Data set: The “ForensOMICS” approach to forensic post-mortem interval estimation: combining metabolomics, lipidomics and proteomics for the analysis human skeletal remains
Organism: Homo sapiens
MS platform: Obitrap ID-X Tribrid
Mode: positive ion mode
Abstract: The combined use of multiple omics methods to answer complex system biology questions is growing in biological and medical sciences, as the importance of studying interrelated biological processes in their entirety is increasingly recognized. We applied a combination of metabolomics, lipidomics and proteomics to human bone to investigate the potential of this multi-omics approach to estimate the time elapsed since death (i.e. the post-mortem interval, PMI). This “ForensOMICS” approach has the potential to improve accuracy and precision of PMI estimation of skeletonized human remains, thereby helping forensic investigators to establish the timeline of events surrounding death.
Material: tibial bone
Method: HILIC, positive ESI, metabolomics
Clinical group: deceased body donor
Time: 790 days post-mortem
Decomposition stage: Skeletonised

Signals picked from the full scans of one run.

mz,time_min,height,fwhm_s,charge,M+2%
146.1048,8.12,8.7e4,4,-,-
277.1037,8.12,6.4e4,8,-,-
173.4590,8.12,4.8e4,5,-,-
241.9971,8.12,4.2e4,4,-,-
274.8723,8.13,1.5e5,5,-,-
122.9240,8.13,1.4e5,5,-,-
313.8514,8.13,1.1e5,5,-,-
206.8851,8.13,9.6e4,4,-,-
270.8541,8.13,6.3e4,4,-,-
258.8984,8.13,6.1e4,6,-,-
112.8952,8.13,5.4e4,6,-,-
401.7901,8.13,5.3e4,4,-,-
514.7397,8.13,4.3e4,4,-,-
264.8435,8.13,4.0e4,5,-,-
290.8462,8.14,1.0e5,3,-,-
190.9112,8.14,6.4e4,5,-,-
724.4349,8.14,5.0e4,6,2,-
648.4331,8.14,4.5e4,8,-,-
611.9021,8.14,4.0e4,4,-,-
409.1828,8.15,1.6e5,8,-,-
680.4085,8.15,5.9e4,5,-,-
203.1383,8.15,5.8e4,5,-,-
735.9839,8.15,4.7e4,4,2,-
658.3959,8.15,4.2e4,5,-,-
673.3388,8.15,4.1e4,8,-,-
636.3830,8.15,4.0e4,5,-,-
614.3704,8.15,3.9e4,3,-,-
280.1048,8.18,1.3e5,3,-,-
188.0699,8.18,8.2e4,5,-,-
356.2283,8.18,7.4e4,5,-,-
230.1491,8.18,7.2e4,5,-,-
205.0964,8.18,7.2e4,5,-,-
629.3129,8.18,6.7e4,9,-,-
371.2278,8.18,6.5e4,11,-,-
790.4746,8.18,6.4e4,2,-,-
268.1049,8.18,6.0e4,4,-,-
394.1846,8.18,5.2e4,3,-,-
603.9055,8.18,5.1e4,7,-,-
202.1543,8.18,4.8e4,5,-,-
721.9678,8.18,4.6e4,3,-,-
758.4982,8.18,4.4e4,6,-,-
568.7343,8.18,4.3e4,6,-,-
692.9600,8.18,4.0e4,8,-,-
506.3915,8.18,3.9e4,5,-,-
455.2240,8.21,5.4e4,5,-,-
549.0601,8.21,4.2e4,3,-,-
643.4041,8.22,1.1e5,3,-,-
173.4607,8.22,9.1e4,3,-,-
548.3915,8.22,7.7e4,3,-,-
364.1970,8.22,6.9e4,3,-,-
819.5089,8.22,5.0e4,3,2,-
467.2994,8.22,4.8e4,2,-,-
464.2982,8.22,4.6e4,15,3,-
660.9841,8.22,4.1e4,5,-,-
225.0862,8.22,3.9e4,4,-,-
247.1279,8.23,2.4e5,3,1,-
141.9580,8.23,2.4e5,3,-,-
182.9844,8.23,1.1e5,3,-,-
508.3241,8.23,1.1e5,2,-,-
155.1172,8.23,7.1e4,3,-,-
534.0501,8.23,6.9e4,2,-,-
240.1797,8.23,6.8e4,5,-,-
568.3984,8.23,6.8e4,3,-,-
651.4822,8.23,5.7e4,3,-,-
653.3243,8.23,5.2e4,6,-,-
427.1964,8.23,5.1e4,2,-,-
327.1764,8.23,4.9e4,3,-,-
832.6320,8.23,4.8e4,3,1,-
422.3831,8.23,4.7e4,5,-,-
274.2730,8.23,4.4e4,10,-,-
708.5090,8.23,4.3e4,11,-,-
230.1603,8.26,4.7e4,4,-,-
410.2026,8.28,1.2e5,6,-,-
284.2057,8.28,9.3e4,6,-,-
203.1383,8.28,8.9e4,4,-,-
414.1975,8.28,6.7e4,6,-,-
740.0360,8.28,4.0e4,5,-,-
748.0331,8.29,2.3e5,16,-,-
117.1381,8.29,1.8e5,11,-,-
481.2392,8.29,1.5e5,6,1,-
792.0592,8.29,1.5e5,13,2,-
608.3835,8.29,1.4e5,13,-,-
313.1971,8.29,1.3e5,4,-,-
704.5085,8.29,1.1e5,10,-,-
594.4432,8.29,1.0e5,6,-,-
709.9445,8.29,8.9e4,2,-,-
665.9188,8.29,8.6e4,6,-,-
491.3726,8.29,7.4e4,3,-,-
797.4952,8.29,6.4e4,7,-,-
822.0696,8.29,6.2e4,3,-,-
410.2504,8.29,6.1e4,3,-,-
843.5795,8.29,5.9e4,2,-,-
592.4177,8.29,5.7e4,3,3,-
212.1385,8.29,5.6e4,7,-,-
187.1259,8.29,5.5e4,7,-,-
721.5045,8.29,5.2e4,3,1,-
335.1702,8.29,4.9e4,2,-,-
858.5992,8.29,4.9e4,4,-,-
800.0564,8.29,4.8e4,7,-,-
400.1827,8.29,4.8e4,6,-,-
526.2965,8.29,4.8e4,3,-,-
880.1110,8.29,4.6e4,12,-,-
352.1967,8.29,4.4e4,3,-,-
328.1605,8.29,4.0e4,3,-,-
131.1173,8.30,1.3e5,2,-,-
169.0965,8.30,4.7e4,6,-,-
386.2029,8.30,3.9e4,3,-,-
114.0908,8.32,1.2e5,5,-,-
301.1971,8.33,5.5e4,6,-,-
254.1126,8.33,4.5e4,6,-,-
132.1013,8.34,2.7e5,7,1,-
216.1334,8.34,1.2e5,4,-,-
141.0765,8.34,6.9e4,4,-,-
126.0544,8.35,2.6e5,3,-,-
770.0461,8.35,2.5e5,4,-,-
711.5028,8.35,2.4e5,2,-,-
689.4894,8.35,2.2e5,7,-,-
813.5702,8.35,2.1e5,6,2,-
791.5575,8.35,2.0e5,10,-,-
549.9160,8.35,1.8e5,9,-,-
564.3571,8.35,1.7e5,14,-,-
835.5840,8.35,1.6e5,2,-,-
734.0177,8.35,1.6e5,3,-,-
125.9857,8.35,1.4e5,11,-,-
328.2318,8.35,1.3e5,7,-,-
305.1560,8.35,1.3e5,2,-,-
601.9393,8.35,1.3e5,14,-,-
372.2587,8.35,1.3e5,11,-,-
728.5855,8.35,1.3e5,2,-,-
731.9590,8.35,1.2e5,3,-,-
437.2348,8.35,1.2e5,2,-,-
504.3369,8.35,1.2e5,3,-,-
329.1444,8.35,1.2e5,6,-,-
860.6631,8.35,1.1e5,2,-,-
799.5547,8.35,1.1e5,2,-,-
416.2846,8.35,1.1e5,7,-,-
740.4619,8.35,1.1e5,2,-,-
816.6377,8.35,1.1e5,4,1,-
992.7427,8.35,1.1e5,6,1,-
567.3599,8.35,1.1e5,2,-,-
775.4821,8.35,1.1e5,4,-,-
777.5419,8.35,1.0e5,16,2,-
857.5969,8.35,1.0e5,4,2,-
668.4798,8.35,1.0e5,2,-,-
948.7166,8.35,1.0e5,7,1,-
784.4869,8.35,9.9e4,2,-,-
879.6095,8.35,9.7e4,2,-,-
772.6120,8.35,9.7e4,3,-,-
460.3106,8.35,9.5e4,7,-,-
749.0363,8.35,8.3e4,2,-,-
905.6940,8.35,8.3e4,2,-,-
426.1975,8.35,8.2e4,14,-,-
423.2229,8.35,8.1e4,2,-,-
533.3388,8.35,8.0e4,4,-,-
753.4688,8.35,7.8e4,7,2,-
508.6583,8.35,7.7e4,2,-,-
345.2126,8.35,7.6e4,5,-,-
419.3150,8.35,7.5e4,2,-,-
533.7163,8.35,7.3e4,3,-,-
423.2745,8.35,7.3e4,2,-,-
695.5079,8.35,7.2e4,2,2,-
727.0229,8.35,7.1e4,3,-,-
433.2823,8.35,7.0e4,7,-,-
242.1602,8.35,6.9e4,4,-,-
841.5197,8.35,6.9e4,3,-,-
510.4342,8.35,6.6e4,4,-,-
640.5340,8.35,6.6e4,4,-,-
964.7115,8.35,6.6e4,2,-,-
571.3434,8.35,6.5e4,3,-,-
521.3341,8.35,6.4e4,5,-,-
920.6854,8.35,6.2e4,4,-,-
744.5824,8.35,6.1e4,2,-,-
901.6213,8.35,6.0e4,4,-,-
673.4956,8.35,6.0e4,3,-,-
607.4275,8.35,6.0e4,3,-,-
493.9835,8.35,5.8e4,8,-,-
555.3520,8.35,5.7e4,5,2,-
464.4300,8.35,5.3e4,3,-,-
519.0406,8.35,5.2e4,4,-,-
130.1613,8.35,5.1e4,2,-,-
656.5284,8.35,4.9e4,2,-,-
462.2338,8.35,4.8e4,4,-,-
695.3428,8.35,4.8e4,3,-,-
535.2492,8.35,4.7e4,4,-,-
480.7850,8.35,4.7e4,3,-,-
279.2309,8.35,4.7e4,5,-,-
594.9446,8.35,4.5e4,8,-,-
420.4039,8.35,4.5e4,7,-,-
629.4690,8.35,4.4e4,7,-,-
238.1153,8.35,4.4e4,3,-,-
222.1115,8.35,4.3e4,3,-,-
378.3573,8.35,4.2e4,4,-,-
636.4143,8.35,4.2e4,2,-,-
164.9197,8.35,4.1e4,2,-,-
414.3208,8.35,4.0e4,4,-,-
480.4242,8.35,3.9e4,7,-,-
202.1543,8.36,2.2e5,4,-,-
166.0832,8.36,1.3e5,4,-,-
144.5897,8.36,8.3e4,3,-,-
254.1601,8.36,6.8e4,3,-,-
342.2124,8.38,5.1e4,5,-,-
627.3082,8.38,4.8e4,3,-,-
599.3785,8.39,7.2e4,7,-,-
712.5060,8.39,6.6e4,4,-,-
301.1860,8.39,5.3e4,4,-,-
118.0797,8.40,2.2e5,3,-,-
216.1446,8.40,5.5e4,9,-,-
289.2365,8.40,4.8e4,4,-,-
116.1064,8.40,3.9e4,9,-,-
483.3753,8.41,9.0e4,5,-,-
534.0509,8.41,8.5e4,3,-,-
117.7253,8.42,1.8e5,3,-,-
118.4477,8.42,1.8e5,3,-,-
271.1754,8.43,1.4e5,3,-,-
726.5220,8.43,1.4e5,5,-,-
261.1799,8.43,1.4e5,4,-,-
463.1903,8.43,1.3e5,3,-,-
156.0415,8.43,1.2e5,4,-,-
118.4503,8.43,1.1e5,6,-,-
578.0773,8.43,1.1e5,4,-,-
497.2341,8.43,1.0e5,4,-,-
117.7227,8.43,9.1e4,6,-,-
563.0670,8.43,8.3e4,3,-,-
444.2080,8.43,7.3e4,5,-,-
687.9319,8.43,6.7e4,21,-,-
481.2604,8.43,6.6e4,4,-,-
563.7361,8.43,5.5e4,3,-,-
333.2233,8.43,5.1e4,3,-,-
668.3342,8.43,3.9e4,5,-,-
173.4596,8.44,1.4e5,7,-,-
226.1541,8.44,9.5e4,4,-,-
263.0077,8.44,7.7e4,6,-,-
553.7229,8.44,4.8e4,8,-,-
548.3917,8.45,4.5e4,14,-,-
126.0544,8.46,1.9e5,9,-,-
118.0714,8.46,1.0e5,7,-,-
173.4624,8.46,9.0e4,5,-,-
400.1820,8.46,6.4e4,5,-,-
119.0826,8.47,2.8e5,2,-,-
200.1133,8.47,6.8e4,4,-,-
582.0356,8.48,4.8e4,18,-,-
354.2127,8.50,1.1e5,4,-,-
772.6119,8.50,5.4e4,9,-,-
534.0507,8.50,4.6e4,6,-,-
428.2125,8.50,4.0e4,3,-,-
799.5553,8.53,6.7e4,9,-,-
337.1857,8.53,5.2e4,9,-,-
577.7426,8.53,5.2e4,11,-,-
880.1113,8.53,5.2e4,8,-,-
778.0437,8.53,5.0e4,18,-,-
370.1716,8.53,5.0e4,5,-,-
511.2494,8.53,4.3e4,5,-,-
708.5094,8.53,4.2e4,25,-,-
596.3025,8.53,4.1e4,4,-,-
482.4040,8.53,4.0e4,6,-,-
200.1386,8.53,1.4e5,3,-,-
814.0725,8.53,1.0e5,6,-,-
512.2451,8.53,7.2e4,5,-,-
816.6382,8.53,5.3e4,6,-,-
215.0919,8.53,5.2e4,4,-,-
712.5063,8.53,4.7e4,6,-,-
244.1646,8.55,1.1e5,4,-,-
836.0848,8.55,7.2e4,26,-,-
550.4175,8.55,6.3e4,5,-,-
860.6641,8.55,6.1e4,9,1,-
665.9194,8.55,5.6e4,5,-,-
775.4824,8.55,5.5e4,5,-,-
857.5965,8.55,5.3e4,9,1,-
753.9709,8.55,4.6e4,3,2,-
533.7166,8.55,4.5e4,5,-,-
731.4563,8.55,4.5e4,27,2,-
592.4176,8.55,4.4e4,5,3,-
821.5680,8.55,4.4e4,9,-,-
481.2608,8.55,4.4e4,4,-,-
327.1652,8.55,4.1e4,4,-,-
640.5341,8.55,4.1e4,6,-,-
389.2569,8.55,3.9e4,21,-,-
602.4413,8.55,3.9e4,8,-,-
538.2608,8.55,8.8e4,6,1,-
126.0544,8.56,2.3e5,6,-,-
345.1437,8.57,8.1e4,4,1,-
609.2976,8.57,7.3e4,6,1,-
285.1912,8.58,5.2e4,4,-,-
313.1971,8.58,5.0e4,3,-,-
583.2824,8.60,6.7e4,4,-,-
173.4597,8.61,1.7e5,2,-,-
215.1383,8.61,8.7e4,5,-,-
313.1861,8.61,8.5e4,5,-,-
428.2495,8.61,4.5e4,6,-,-
596.3763,8.61,4.4e4,14,-,-
949.7196,8.61,4.4e4,10,-,-
690.4931,8.61,4.2e4,17,-,-
130.0858,8.61,4.0e4,6,-,-
229.1538,8.63,7.4e4,14,-,-
342.2126,8.64,9.1e4,8,-,-
537.2654,8.64,4.4e4,6,-,-
103.0385,8.65,3.9e4,6,-,-
189.1227,8.66,1.5e5,7,-,-
163.1089,8.66,8.1e4,5,-,-
184.0938,8.66,6.0e4,5,-,-
271.1756,8.67,6.2e4,4,-,-
822.0686,8.68,5.9e4,3,-,-
717.3181,8.68,4.3e4,4,-,-
255.1441,8.68,4.2e4,3,-,-
364.1950,8.68,4.1e4,6,-,-
584.3377,8.68,4.0e4,4,-,-
126.0544,8.69,2.4e5,13,-,-
316.1604,8.69,1.2e5,3,-,-
338.1424,8.69,7.6e4,4,-,-
299.1337,8.69,5.6e4,2,-,-
274.1751,8.69,5.5e4,5,-,-
407.1529,8.69,4.0e4,3,-,-
643.9055,8.69,3.9e4,17,-,-
385.1712,8.70,1.6e5,4,1,-
100.0753,8.70,6.3e4,4,-,-
117.1017,8.71,1.0e5,4,-,-
216.1335,8.71,5.0e4,6,-,-
159.1122,8.72,6.2e4,6,-,-
288.1179,8.72,5.5e4,4,-,-
350.1789,8.73,1.0e5,3,-,-
173.4620,8.73,9.6e4,6,-,-
328.1966,8.73,9.0e4,4,-,-
113.1068,8.73,8.0e4,7,-,-
858.0982,8.73,7.1e4,7,-,-
616.4566,8.73,6.5e4,28,-,-
276.1067,8.73,5.5e4,3,-,-
879.6090,8.73,5.0e4,10,-,-
320.1705,8.73,4.8e4,4,-,-
836.5861,8.73,4.5e4,16,-,-
621.7679,8.73,4.4e4,3,-,-
130.1585,8.74,2.8e5,3,-,-
339.2018,8.74,1.4e5,8,1,-
383.2283,8.74,1.2e5,7,1,-
538.2603,8.74,7.3e4,4,-,-
356.2283,8.74,6.8e4,7,-,-
188.1386,8.74,6.1e4,4,-,-
563.4009,8.74,5.6e4,4,3,-
541.2600,8.74,4.1e4,15,-,-
876.6580,8.74,3.9e4,7,1,-
261.0448,8.75,5.3e4,5,-,-
239.0629,8.75,4.9e4,3,-,-
138.0545,8.76,5.9e4,5,-,-
501.3019,8.76,4.3e4,3,-,-
425.2499,8.77,8.1e4,5,1,-
447.2317,8.78,6.0e4,6,1,-
422.1639,8.78,5.0e4,5,-,-
144.1014,8.79,1.8e5,6,1,-
257.1599,8.79,1.4e5,5,1,-
400.1819,8.79,7.4e4,4,1,-
175.1183,8.80,4.5e4,5,-,-
260.1595,8.81,6.0e4,5,-,-
313.1972,8.81,4.3e4,5,-,-
304.1314,8.83,3.9e4,4,-,-
316.1967,8.83,3.9e4,5,-,-
242.1489,8.84,1.3e5,5,1,-
259.1754,8.84,4.7e4,7,-,-
215.1382,8.84,4.1e4,7,-,-
164.9198,8.84,4.1e4,14,-,-
228.1446,8.85,6.2e4,5,-,-
276.1001,8.85,6.1e4,5,-,-
117.1381,8.86,1.9e5,25,-,-
220.9337,8.86,5.8e4,23,-,-
384.2233,8.86,3.9e4,5,-,-
223.1069,8.87,1.1e5,4,-,-
279.1417,8.89,2.3e5,4,1,-
288.9209,8.89,1.1e5,13,-,-
992.7413,8.89,6.2e4,3,-,-
267.1420,8.89,5.5e4,5,-,-
548.7260,8.89,5.2e4,7,-,-
353.8681,8.89,4.4e4,11,-,-
294.1414,8.89,4.2e4,5,-,-
609.3855,8.89,4.1e4,4,-,-
157.0965,8.89,4.1e4,4,-,-
920.6839,8.89,4.1e4,5,-,-
417.8785,8.91,1.2e5,4,-,-
216.9219,8.91,1.1e5,9,-,-
420.8842,8.91,8.3e4,4,-,-
352.8966,8.91,5.7e4,3,-,-
299.1816,8.92,2.6e5,6,1,-
553.8524,8.92,9.4e4,4,-,-
621.8397,8.92,8.1e4,4,-,-
488.8712,8.92,7.0e4,4,-,-
624.8451,8.92,6.9e4,4,-,-
692.8324,8.92,6.7e4,4,-,-
556.8580,8.92,6.6e4,5,-,-
760.8195,8.92,6.0e4,3,-,-
689.8270,8.92,5.9e4,8,-,-
442.8685,8.92,4.8e4,5,-,-
485.8656,8.92,4.0e4,4,-,-
757.8141,8.93,5.5e4,8,-,-
828.8068,8.93,5.2e4,3,-,-
825.8013,8.93,4.7e4,8,-,-
173.4618,8.94,1.0e5,5,-,-
132.1014,8.94,5.6e4,6,-,-
704.8661,8.94,5.5e4,6,-,-
771.3501,8.95,6.0e4,5,-,-
294.9379,8.96,2.9e5,7,1,-
736.8552,8.96,1.6e5,6,1,-
131.0810,8.96,1.4e5,5,-,-
873.3308,8.96,1.3e5,5,-,-
